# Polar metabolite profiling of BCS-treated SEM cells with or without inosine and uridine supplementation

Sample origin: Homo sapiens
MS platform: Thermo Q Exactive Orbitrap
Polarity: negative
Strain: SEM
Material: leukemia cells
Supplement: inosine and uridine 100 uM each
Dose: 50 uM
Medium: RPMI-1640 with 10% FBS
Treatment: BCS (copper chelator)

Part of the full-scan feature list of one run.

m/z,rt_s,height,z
184.992,922,5.6e4,-
365.994,922,5.1e4,-
197.959,922,4.9e4,-
549.933,922,3.1e4,-
297.917,922,2.9e4,-
199.098,922,2.6e4,-
242.961,922,2.1e4,-
80.965,923,7.1e5,-
445.951,923,5.3e4,-
198.987,923,2.8e4,-
259.046,923,2.6e4,-
207.024,923,2.4e4,-
141.003,925,1.3e5,-
336.898,925,8.2e4,-
74.994,925,5.0e4,-
389.047,925,3.2e4,-
501.216,925,2.9e4,-
328.031,925,2.7e4,-
310.878,925,2.3e4,-
154.986,925,2.1e4,-
197.980,925,2.1e4,-
210.035,925,2.0e4,-
77.970,925,2.0e4,-
310.902,925,2.0e4,-
96.960,926,6.4e5,-
138.003,926,6.5e4,-
365.009,926,3.7e4,-
182.994,926,2.5e4,-
272.991,926,2.1e4,-
312.894,927,3.4e4,-
193.025,927,2.5e4,-
121.001,927,2.1e4,-
185.010,927,2.1e4,-
174.014,927,2.0e4,-
129.021,928,1.2e6,-
245.954,928,1.0e5,-
175.018,928,4.2e4,-
273.883,928,3.9e4,-
136.941,928,3.2e4,-
222.983,928,2.5e4,-
